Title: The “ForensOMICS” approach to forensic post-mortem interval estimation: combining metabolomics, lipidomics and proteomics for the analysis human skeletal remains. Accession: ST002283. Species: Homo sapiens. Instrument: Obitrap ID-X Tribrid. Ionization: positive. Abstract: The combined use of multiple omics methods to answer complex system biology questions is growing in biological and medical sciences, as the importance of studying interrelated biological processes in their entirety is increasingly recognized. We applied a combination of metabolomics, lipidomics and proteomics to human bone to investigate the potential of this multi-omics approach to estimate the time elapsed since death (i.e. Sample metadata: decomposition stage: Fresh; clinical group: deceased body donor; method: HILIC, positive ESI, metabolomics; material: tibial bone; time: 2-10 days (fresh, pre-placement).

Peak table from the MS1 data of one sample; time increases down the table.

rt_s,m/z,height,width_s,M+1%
132,102.628,8.6e4,3,-
133,867.600,3.6e5,5,-
133,229.117,3.3e5,3,-
133,559.055,2.0e5,3,-
133,197.091,1.8e5,3,-
133,253.163,1.4e5,4,-
133,428.248,1.2e5,2,-
133,340.356,1.1e5,3,-
133,250.143,1.1e5,8,-
133,630.441,1.1e5,2,-
133,152.070,1.0e5,3,-
133,993.746,1.0e5,3,-
133,559.389,9.6e4,3,-
133,393.210,8.9e4,4,-
133,267.170,7.8e4,5,-
133,258.169,6.4e4,3,-
133,102.626,6.3e4,3,-
134,688.482,1.7e5,6,64
134,478.974,5.8e4,4,-
134,631.101,8.0e4,2,-
135,242.283,3.0e5,3,-
135,590.096,1.7e5,3,-
135,631.771,7.2e4,4,-
135,348.253,3.4e5,5,24
135,284.330,1.6e5,4,-
135,682.997,9.5e4,22,-
135,342.372,9.5e4,4,-
135,851.577,8.2e4,4,-
136,223.153,2.8e5,6,-
136,117.102,2.6e5,4,-
136,114.091,2.3e5,2,-
136,710.997,1.4e5,5,-
136,186.112,1.2e5,6,-
136,643.404,1.2e5,6,-
136,674.467,8.7e4,3,122
136,181.063,8.6e4,3,-
136,358.243,7.5e4,3,-
136,156.065,6.4e4,3,-
136,212.127,6.3e4,10,-
136,257.099,5.9e4,2,-
136,395.304,5.8e4,5,-
136,637.781,3.7e5,6,-
136,256.299,2.3e5,3,-
136,267.158,2.3e5,6,-
136,947.655,1.9e5,9,-
136,270.144,1.5e5,7,-
136,494.810,1.3e5,4,-
136,149.023,1.2e5,3,-
136,616.957,1.1e5,4,-
136,267.179,1.0e5,6,-
136,573.730,1.0e5,6,-
136,286.310,8.4e4,3,-
136,350.232,7.5e4,5,-
136,346.276,6.7e4,17,-
136,467.300,6.5e4,4,-
136,199.143,6.2e4,9,-
137,732.508,2.0e5,3,56
137,423.274,6.2e4,15,-
138,667.132,2.5e5,7,-
138,628.437,1.8e5,8,-
138,200.127,1.0e5,12,-
138,755.023,9.8e4,9,-
138,266.135,7.9e4,6,-
138,226.118,5.7e4,7,-
139,134.063,3.7e5,5,-
139,628.772,6.9e4,6,-
139,185.091,6.4e4,7,-
139,258.278,1.8e5,4,-
139,776.534,1.4e5,7,-
139,991.681,1.0e5,5,-
139,228.268,1.0e5,3,-
139,718.493,6.8e4,5,-
139,519.041,5.5e4,3,-
140,252.158,3.1e5,4,22
140,185.128,2.3e5,4,-
140,603.080,1.9e5,2,-
140,215.102,1.4e5,5,-
140,718.994,1.4e5,3,-
140,194.117,1.3e5,7,-
140,660.118,1.3e5,2,-
140,367.268,1.2e5,7,-
140,588.740,1.1e5,7,-
140,237.084,1.1e5,3,-
140,538.009,9.8e4,6,-
140,514.389,8.6e4,15,-
140,310.136,7.7e4,4,-
140,174.075,6.4e4,4,-
140,341.156,1.0e5,5,-
141,798.547,1.1e5,5,91
141,775.482,9.1e4,5,-
141,533.339,7.0e4,22,-
141,618.090,6.8e4,5,-
141,288.154,6.4e4,7,-
141,173.459,3.5e5,3,-
141,227.138,3.1e5,6,-
141,549.060,1.7e5,5,-
141,568.061,1.6e5,2,-
141,219.173,1.5e5,4,-
141,687.932,1.2e5,3,-
141,580.428,1.0e5,11,-
141,370.295,8.9e4,71,-
141,614.482,8.3e4,3,-
141,301.163,8.2e4,5,-
141,567.360,7.8e4,8,-
141,245.137,7.7e4,3,-
141,258.144,6.6e4,5,-
141,603.750,6.5e4,3,-
141,815.075,6.1e4,15,-
141,125.070,5.8e4,11,-
142,476.305,3.7e5,14,-
142,326.377,2.9e5,4,-
142,948.716,2.8e5,3,-
142,843.580,2.7e5,2,-
142,904.690,2.6e5,15,47
142,690.493,2.6e5,2,45
142,822.069,2.3e5,6,-
142,564.357,2.3e5,13,-
142,731.456,2.2e5,3,52
142,646.467,2.2e5,3,-
142,491.373,2.1e5,5,52
142,514.009,2.1e5,4,-
142,816.638,2.1e5,3,41
142,621.391,2.0e5,7,-
142,772.612,2.0e5,3,51
142,513.887,1.9e5,18,-
142,992.742,1.9e5,17,-
142,728.586,1.7e5,4,-
142,173.462,1.7e5,8,-
142,709.443,1.7e5,4,61
142,624.454,1.6e5,4,-
142,762.519,1.5e5,3,60
142,596.508,1.5e5,2,-
142,483.375,1.5e5,7,70
142,832.633,1.5e5,14,-
142,501.014,1.5e5,3,-
142,508.658,1.4e5,8,-
142,526.430,1.4e5,6,-
142,753.469,1.4e5,4,-
142,482.404,1.4e5,17,-
142,660.984,1.4e5,4,-
142,643.906,1.4e5,4,-
142,920.685,1.3e5,14,41
142,516.006,1.3e5,3,-
142,705.010,1.3e5,4,-
142,469.360,1.3e5,3,-
142,784.531,1.2e5,2,95
142,964.713,1.2e5,5,-
142,917.620,1.1e5,4,-
142,295.162,1.0e5,5,-
142,570.455,1.0e5,6,-
142,721.505,1.0e5,5,-
142,820.559,1.0e5,4,-
142,632.432,1.0e5,5,-
142,612.502,1.0e5,6,-
142,700.555,9.9e4,5,-
142,326.231,9.5e4,9,-
142,735.020,9.4e4,4,-
142,493.984,9.3e4,5,-
142,757.033,8.9e4,10,-
142,366.225,8.8e4,6,-
142,344.242,8.8e4,8,-
142,419.315,8.6e4,21,-
142,567.726,8.4e4,5,-
142,578.744,8.1e4,6,-
142,553.052,7.8e4,6,106
142,797.997,7.8e4,11,-
142,820.009,7.7e4,2,-
142,552.482,7.6e4,17,-
142,468.388,7.6e4,16,-
142,512.414,7.4e4,17,-
142,467.300,7.4e4,3,-
142,599.880,7.1e4,15,-
142,372.274,6.9e4,6,-
142,877.662,6.8e4,17,-
142,241.154,6.8e4,6,-
142,349.183,6.6e4,12,-
142,503.012,6.6e4,3,-
142,524.451,6.6e4,5,-
142,192.138,6.4e4,21,-
142,437.235,6.3e4,11,-
142,274.273,6.0e4,5,-
142,641.537,5.7e4,9,-
142,166.086,5.5e4,10,-
142,668.982,5.5e4,12,-
143,711.158,1.8e5,5,-
143,255.133,6.8e4,5,-
143,273.144,3.5e5,4,-
143,295.125,1.7e5,5,-
143,128.070,1.2e5,7,-
143,273.180,1.1e5,4,-
143,472.982,1.0e5,3,-
143,558.415,9.9e4,20,-
143,582.401,7.6e4,3,73
143,329.231,5.7e4,3,-
143,617.757,5.5e4,5,-
144,710.824,3.3e5,5,-
144,214.252,2.0e5,5,-
144,354.216,1.8e5,4,-
144,282.074,1.5e5,5,-
144,725.834,1.3e5,6,-
144,174.148,1.1e5,3,-
145,372.347,2.9e5,4,20
145,215.978,1.1e5,3,-
145,479.308,6.3e4,18,-
146,250.143,2.7e5,4,24
146,570.144,1.5e5,5,36
146,270.169,1.5e5,4,-
146,226.143,1.5e5,4,-
146,569.893,1.3e5,6,91
146,559.137,1.3e5,7,-
146,298.139,9.3e4,3,-
146,314.170,8.8e4,4,-
146,225.123,7.9e4,4,-
146,552.685,7.8e4,13,-
146,171.112,6.5e4,8,-
146,328.222,6.5e4,6,-
146,372.249,6.2e4,5,-
146,208.132,6.1e4,11,-
146,389.257,5.7e4,14,-
147,638.470,2.8e5,17,-
147,768.522,2.4e5,4,104
147,558.887,9.8e4,5,85
147,354.237,9.6e4,5,-
147,319.164,9.5e4,5,-
147,231.097,8.1e4,4,-
147,393.209,7.5e4,7,-
147,370.197,6.3e4,5,-
147,268.128,6.3e4,7,-
147,424.363,6.2e4,14,-
147,489.313,6.0e4,16,-
147,370.233,5.9e4,5,-
147,581.151,1.5e5,5,45
147,229.154,1.1e5,6,-
147,134.059,7.4e4,3,-
147,596.375,5.7e4,9,85
148,729.827,3.4e5,5,154
148,173.461,3.2e5,2,-
148,170.117,2.8e5,6,-
148,520.331,2.8e5,15,32
148,783.532,2.2e5,4,-
148,744.503,1.6e5,5,151
148,876.659,1.3e5,9,-
148,522.999,1.3e5,12,-
148,949.720,1.3e5,7,-
148,563.136,1.2e5,5,-
148,580.900,1.2e5,4,90
148,797.495,1.1e5,4,-
148,592.157,1.1e5,4,-
148,591.906,1.0e5,5,-
148,603.414,9.4e4,6,-
148,582.035,9.3e4,6,-
148,368.242,8.3e4,11,-
148,753.971,8.3e4,13,-
148,775.984,8.3e4,6,-
148,603.164,7.2e4,5,-
148,332.330,7.0e4,9,-
148,392.215,6.8e4,6,-
148,540.445,6.1e4,9,-
148,820.010,5.7e4,6,-
148,184.985,5.5e4,9,-
148,340.196,1.5e5,4,-
148,271.128,8.8e4,5,-
148,305.156,5.8e4,8,-
149,210.109,1.3e5,6,-
149,364.186,1.0e5,6,-
149,562.886,6.9e4,4,-
149,346.258,6.6e4,4,-
149,388.254,3.6e5,19,-
149,209.138,2.3e5,6,-
149,608.383,1.7e5,18,-
149,783.866,1.3e5,6,-
149,665.919,1.2e5,14,-
149,528.404,1.1e5,15,-
149,759.178,1.1e5,4,103
149,404.217,1.1e5,4,-
149,797.873,1.0e5,3,-
149,577.365,9.5e4,15,-
149,508.455,7.9e4,18,-
149,798.543,7.8e4,4,-
149,812.548,7.7e4,5,101
149,574.394,7.5e4,5,-
149,773.854,6.9e4,6,-
149,833.637,6.8e4,14,-
149,614.171,6.6e4,4,-
149,324.201,6.5e4,3,-
149,819.508,6.4e4,10,-
149,784.200,6.3e4,5,-
149,443.232,6.2e4,5,-
149,538.344,6.1e4,10,-
149,244.153,5.6e4,3,-
149,565.358,5.6e4,10,-
149,722.507,5.5e4,10,-
151,231.120,7.8e4,5,-
151,567.360,7.5e4,5,-
151,478.974,7.0e4,18,-
151,788.864,7.0e4,3,-
151,594.945,5.8e4,15,-
151,108.055,6.1e4,6,-
152,281.147,1.0e5,5,-
152,328.195,8.5e4,4,-
152,182.092,7.9e4,9,-
152,471.794,6.1e4,13,-
152,333.253,5.7e4,4,-
152,372.222,1.6e5,3,-
152,416.248,1.5e5,3,-
152,506.391,6.5e4,15,-
153,238.164,1.5e5,3,-
153,460.274,1.0e5,3,-
153,457.301,9.1e4,5,-
153,301.215,7.9e4,5,-
154,319.226,1.4e5,7,-
155,356.181,1.8e5,4,-
155,298.200,1.1e5,4,-
155,395.192,8.7e4,4,-
155,501.014,1.7e5,3,-
155,253.164,1.7e5,4,-
155,443.285,1.5e5,3,-
155,503.012,1.1e5,3,-
155,346.258,9.3e4,2,-
155,240.158,8.6e4,5,-
155,472.983,7.7e4,3,-
156,271.164,4.2e5,3,-
156,284.159,3.7e5,5,-
156,231.097,2.9e5,3,-
156,309.205,2.8e5,5,19
156,257.149,2.8e5,3,-
156,367.209,2.6e5,13,31
156,275.200,2.4e5,3,-
156,312.154,2.3e5,3,-
156,269.149,2.3e5,3,-
156,245.149,2.2e5,3,-
156,116.070,2.1e5,4,-
156,514.009,2.0e5,4,-
156,291.194,2.0e5,4,-
156,197.091,1.8e5,4,-
156,342.165,1.6e5,3,-
156,362.253,1.4e5,4,-
156,468.280,1.4e5,3,-
156,212.127,1.3e5,6,-
156,353.231,1.3e5,3,-
156,344.217,1.3e5,2,-
156,390.285,1.2e5,5,-
156,354.202,1.2e5,3,-
156,370.232,1.2e5,4,-
156,352.184,1.2e5,3,-
156,397.207,1.1e5,3,-
156,443.249,1.1e5,3,-
156,307.189,1.0e5,4,-
156,388.268,1.0e5,3,-
156,452.249,9.8e4,3,-
156,350.170,9.7e4,4,-
156,340.186,9.6e4,5,-
156,327.216,9.5e4,2,-
156,293.147,9.3e4,4,-
156,226.143,9.3e4,5,-
156,347.242,9.1e4,4,-
156,330.165,8.8e4,2,-
156,279.131,8.6e4,6,-
156,189.123,8.5e4,3,-
156,373.208,7.9e4,4,-
156,268.153,7.4e4,2,-
156,516.007,7.4e4,3,-
156,430.264,7.3e4,5,-
156,267.132,7.0e4,4,-
156,242.138,7.0e4,5,-
156,128.106,6.9e4,2,-
156,344.181,4.2e5,3,-
156,293.160,3.5e5,3,-
156,232.027,3.4e5,3,-
156,245.112,3.3e5,3,-
156,311.221,3.2e5,3,-
156,330.201,2.9e5,3,-
156,335.221,2.9e5,3,27
156,317.210,2.7e5,3,-
156,244.153,2.6e5,3,-
156,182.080,2.5e5,3,-
156,123.044,2.2e5,3,-
156,429.270,2.1e5,3,-
156,356.217,1.9e5,3,-
156,404.264,1.8e5,4,-
156,355.197,1.7e5,3,-
156,214.143,1.7e5,3,-
156,241.153,1.6e5,5,-
156,441.270,1.3e5,4,-
156,299.199,1.1e5,3,-
156,358.233,1.1e5,3,-
156,173.091,1.0e5,3,-
156,230.138,9.8e4,4,-
156,301.175,9.8e4,2,-
156,271.128,9.8e4,6,-
156,349.200,9.7e4,3,-
156,326.206,8.8e4,4,-
156,342.227,8.8e4,2,-
156,328.186,8.6e4,3,-
156,367.197,8.6e4,5,-
156,463.253,8.6e4,3,-
156,160.096,8.0e4,3,-
156,212.139,7.9e4,4,-
156,243.169,7.7e4,2,-
156,449.275,7.3e4,3,-
